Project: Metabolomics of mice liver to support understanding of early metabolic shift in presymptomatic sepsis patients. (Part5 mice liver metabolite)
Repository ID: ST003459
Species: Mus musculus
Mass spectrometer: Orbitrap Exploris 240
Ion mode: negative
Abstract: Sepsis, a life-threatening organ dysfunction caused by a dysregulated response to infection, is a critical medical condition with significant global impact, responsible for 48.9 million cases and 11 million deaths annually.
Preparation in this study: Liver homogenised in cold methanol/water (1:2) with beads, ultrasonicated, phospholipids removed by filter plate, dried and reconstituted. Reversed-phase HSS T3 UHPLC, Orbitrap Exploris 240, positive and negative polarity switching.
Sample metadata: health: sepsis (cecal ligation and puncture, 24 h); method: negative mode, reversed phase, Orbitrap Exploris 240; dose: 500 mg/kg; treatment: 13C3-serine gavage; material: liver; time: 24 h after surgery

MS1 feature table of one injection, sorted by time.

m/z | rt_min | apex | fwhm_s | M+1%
195.139 | 8.02 | 1.2e5 | 3 | -
473.996 | 8.02 | 1.1e5 | 6 | 33
437.222 | 8.02 | 5.6e4 | 4 | -
598.854 | 8.02 | 5.2e4 | 75 | -
406.847 | 8.03 | 6.1e4 | 74 | -
429.988 | 8.04 | 2.1e5 | 3 | -
419.959 | 8.04 | 1.3e5 | 3 | -
194.082 | 8.04 | 8.6e4 | 3 | -
243.160 | 8.05 | 2.0e5 | 3 | -
173.909 | 8.07 | 6.8e4 | 46 | -
258.916 | 8.08 | 3.8e5 | 77 | -
435.206 | 8.08 | 8.9e4 | 3 | -
660.169 | 8.09 | 1.4e5 | 3 | 31
601.323 | 8.09 | 1.1e5 | 3 | -
747.692 | 8.09 | 5.2e4 | 14 | -
171.947 | 8.10 | 5.3e4 | 30 | -
369.986 | 8.10 | 5.2e4 | 3 | -
390.044 | 8.11 | 2.8e5 | 3 | -
380.015 | 8.11 | 2.3e5 | 3 | -
344.038 | 8.11 | 1.3e5 | 3 | -
362.049 | 8.11 | 1.2e5 | 3 | -
346.054 | 8.11 | 1.2e5 | 3 | -
334.010 | 8.11 | 1.1e5 | 3 | -
102.934 | 8.11 | 7.2e4 | 8 | -
227.165 | 8.12 | 1.4e5 | 3 | -
336.026 | 8.12 | 9.1e4 | 3 | -
271.893 | 8.12 | 7.7e4 | 59 | -
384.935 | 8.12 | 7.7e4 | 47 | -
394.085 | 8.12 | 5.9e4 | 3 | -
411.305 | 8.13 | 8.5e4 | 3 | -
328.904 | 8.14 | 7.5e4 | 77 | -
223.901 | 8.14 | 7.5e4 | 9 | -
353.849 | 8.14 | 5.4e4 | 43 | -
339.807 | 8.16 | 5.9e4 | 48 | -
142.914 | 8.19 | 2.1e5 | 20 | -
119.908 | 8.19 | 1.8e5 | 24 | -
134.895 | 8.19 | 1.2e5 | 3 | -
186.904 | 8.19 | 1.2e5 | 13 | -
792.690 | 8.19 | 9.6e4 | 62 | -
163.897 | 8.19 | 9.6e4 | 10 | -
121.904 | 8.19 | 7.1e4 | 3 | -
303.913 | 8.20 | 1.3e5 | 45 | -
324.881 | 8.20 | 5.9e4 | 9 | -
310.857 | 8.20 | 5.6e4 | 39 | -
456.862 | 8.22 | 1.4e5 | 63 | -
194.082 | 8.23 | 3.1e5 | 3 | -
233.861 | 8.23 | 8.5e4 | 48 | -
534.781 | 8.23 | 5.2e4 | 41 | -
338.874 | 8.24 | 2.2e5 | 3 | -
420.841 | 8.24 | 2.1e5 | 11 | -
515.823 | 8.24 | 2.0e5 | 4 | -
500.785 | 8.24 | 1.3e5 | 3 | -
527.807 | 8.24 | 1.3e5 | 4 | -
498.784 | 8.24 | 1.1e5 | 4 | -
525.808 | 8.24 | 1.0e5 | 9 | -
222.950 | 8.24 | 9.2e4 | 39 | -
131.951 | 8.24 | 8.9e4 | 46 | -
446.161 | 8.24 | 8.4e4 | 29 | -
223.901 | 8.24 | 8.0e4 | 14 | -
488.829 | 8.24 | 7.6e4 | 43 | -
262.858 | 8.24 | 6.9e4 | 4 | -
724.703 | 8.24 | 6.0e4 | 12 | -
200.859 | 8.24 | 5.5e4 | 8 | -
158.939 | 8.24 | 5.5e4 | 25 | -
293.885 | 8.25 | 9.0e4 | 41 | -
242.887 | 8.26 | 7.8e4 | 36 | -
470.979 | 8.27 | 1.4e5 | 3 | -
456.006 | 8.27 | 1.1e5 | 3 | -
525.989 | 8.27 | 9.1e4 | 3 | -
316.875 | 8.27 | 8.1e4 | 75 | -
476.776 | 8.28 | 1.5e5 | 77 | -
185.845 | 8.28 | 1.3e5 | 56 | -
618.764 | 8.30 | 2.0e5 | 71 | -
670.780 | 8.30 | 7.1e4 | 35 | -
446.906 | 8.30 | 6.4e4 | 59 | -
257.176 | 8.31 | 7.1e4 | 3 | -
316.948 | 8.33 | 1.1e5 | 77 | -
542.822 | 8.34 | 8.0e4 | 77 | -
102.934 | 8.34 | 7.1e4 | 6 | -
349.867 | 8.34 | 5.2e4 | 45 | -
213.915 | 8.36 | 3.7e5 | 54 | -
289.934 | 8.36 | 2.1e5 | 49 | -
228.846 | 8.36 | 1.4e5 | 38 | -
161.850 | 8.36 | 1.0e5 | 38 | -
212.911 | 8.36 | 7.0e4 | 4 | -
209.923 | 8.36 | 6.8e4 | 16 | -
184.856 | 8.36 | 5.3e4 | 5 | -
245.887 | 8.37 | 6.3e4 | 50 | -
602.793 | 8.38 | 8.9e4 | 57 | -
586.818 | 8.38 | 5.3e4 | 39 | -
676.797 | 8.39 | 6.9e4 | 75 | -
343.260 | 8.41 | 3.3e5 | 3 | -
91.912 | 8.41 | 1.2e5 | 52 | -
437.222 | 8.41 | 5.3e4 | 3 | -
476.830 | 8.42 | 6.0e4 | 26 | -
292.869 | 8.42 | 5.7e4 | 61 | -
207.976 | 8.42 | 5.3e4 | 35 | -
328.213 | 8.43 | 1.7e5 | 4 | -
474.835 | 8.43 | 1.3e5 | 76 | -
620.764 | 8.43 | 1.1e5 | 70 | -
592.837 | 8.44 | 7.9e4 | 62 | -
316.801 | 8.44 | 6.0e4 | 58 | -
485.069 | 8.44 | 6.0e4 | 3 | -
325.833 | 8.44 | 5.8e4 | 57 | -
192.993 | 8.45 | 3.5e5 | 56 | -
326.830 | 8.45 | 2.9e5 | 62 | -
203.906 | 8.45 | 2.8e5 | 62 | -
307.856 | 8.45 | 2.5e5 | 61 | -
178.978 | 8.45 | 1.6e5 | 56 | -
102.934 | 8.45 | 8.2e4 | 7 | -
312.851 | 8.45 | 7.9e4 | 60 | -
511.793 | 8.45 | 6.5e4 | 37 | -
136.902 | 8.45 | 6.1e4 | 43 | -
102.949 | 8.46 | 3.8e5 | 46 | -
158.908 | 8.46 | 1.9e5 | 51 | -
299.234 | 8.46 | 8.2e4 | 3 | -
466.816 | 8.46 | 7.3e4 | 56 | -
210.867 | 8.46 | 6.3e4 | 30 | -
601.762 | 8.46 | 6.0e4 | 64 | -
511.828 | 8.46 | 5.6e4 | 26 | -
302.912 | 8.46 | 5.4e4 | 26 | -
239.067 | 8.48 | 3.9e5 | 3 | -
223.901 | 8.49 | 9.9e4 | 15 | -
387.287 | 8.49 | 7.2e4 | 4 | -
439.888 | 8.49 | 5.9e4 | 71 | -
350.125 | 8.50 | 1.7e5 | 3 | -
401.123 | 8.50 | 1.4e5 | 3 | -
411.078 | 8.50 | 6.3e4 | 3 | -
615.041 | 8.50 | 6.0e4 | 3 | -
201.889 | 8.52 | 3.8e5 | 51 | -
205.840 | 8.52 | 2.5e5 | 43 | -
207.837 | 8.52 | 2.4e5 | 43 | -
333.136 | 8.52 | 1.9e5 | 3 | -
252.916 | 8.52 | 1.8e5 | 37 | -
133.907 | 8.52 | 1.6e5 | 41 | -
159.897 | 8.52 | 1.4e5 | 28 | -
150.876 | 8.52 | 1.2e5 | 49 | -
240.872 | 8.52 | 1.1e5 | 47 | -
209.834 | 8.52 | 9.0e4 | 43 | -
122.894 | 8.52 | 8.8e4 | 41 | -
174.908 | 8.52 | 8.6e4 | 35 | -
228.908 | 8.52 | 7.1e4 | 24 | -
216.864 | 8.52 | 6.8e4 | 41 | -
205.883 | 8.52 | 5.6e4 | 49 | -
536.805 | 8.52 | 5.3e4 | 48 | -
378.918 | 8.53 | 1.1e5 | 69 | -
205.014 | 8.53 | 7.2e4 | 45 | -
216.883 | 8.53 | 6.4e4 | 56 | -
183.848 | 8.54 | 2.1e5 | 51 | -
151.884 | 8.54 | 7.5e4 | 35 | -
102.933 | 8.54 | 6.3e4 | 4 | -
349.836 | 8.55 | 1.7e5 | 60 | -
157.899 | 8.56 | 1.8e5 | 51 | -
129.867 | 8.56 | 1.3e5 | 43 | -
229.874 | 8.56 | 8.5e4 | 49 | -
235.858 | 8.56 | 6.5e4 | 34 | -
146.931 | 8.56 | 5.7e4 | 48 | -
508.874 | 8.56 | 5.5e4 | 59 | -
193.877 | 8.57 | 2.4e5 | 60 | -
279.905 | 8.57 | 1.7e5 | 43 | -
365.140 | 8.57 | 1.5e5 | 7 | 23
219.863 | 8.57 | 1.3e5 | 50 | -
433.128 | 8.57 | 6.6e4 | 8 | -
443.083 | 8.57 | 5.8e4 | 5 | -
511.071 | 8.57 | 5.3e4 | 8 | -
226.892 | 8.58 | 1.6e5 | 42 | -
213.873 | 8.58 | 8.2e4 | 43 | -
170.910 | 8.58 | 6.3e4 | 43 | -
281.902 | 8.58 | 5.7e4 | 42 | -
404.846 | 8.59 | 1.5e5 | 67 | -
443.831 | 8.60 | 1.1e5 | 71 | -
102.934 | 8.60 | 6.4e4 | 11 | -
233.155 | 8.61 | 5.7e4 | 5 | -
554.720 | 8.62 | 8.2e4 | 45 | -
190.888 | 8.64 | 5.2e4 | 9 | -
515.823 | 8.65 | 1.0e5 | 3 | -
180.906 | 8.65 | 7.1e4 | 39 | -
352.853 | 8.66 | 3.5e5 | 3 | -
101.941 | 8.66 | 3.0e5 | 63 | -
248.904 | 8.66 | 2.9e5 | 54 | -
169.925 | 8.66 | 2.5e5 | 49 | -
529.802 | 8.66 | 2.5e5 | 3 | -
253.919 | 8.66 | 1.6e5 | 61 | -
219.951 | 8.66 | 1.1e5 | 36 | -
338.874 | 8.66 | 8.8e4 | 5 | -
656.715 | 8.66 | 8.6e4 | 36 | -
200.859 | 8.66 | 7.2e4 | 5 | -
125.899 | 8.66 | 7.1e4 | 39 | -
175.961 | 8.66 | 6.6e4 | 14 | -
453.787 | 8.66 | 6.5e4 | 43 | -
103.920 | 8.66 | 5.2e4 | 11 | -
203.886 | 8.67 | 2.2e5 | 51 | -
88.933 | 8.67 | 5.6e4 | 18 | -
214.867 | 8.68 | 1.2e5 | 43 | -
163.847 | 8.68 | 9.8e4 | 43 | -
230.843 | 8.68 | 9.7e4 | 43 | -
411.881 | 8.68 | 6.2e4 | 75 | -
183.856 | 8.68 | 5.7e4 | 14 | -
313.239 | 8.69 | 2.9e5 | 3 | -
242.944 | 8.69 | 1.8e5 | 64 | -
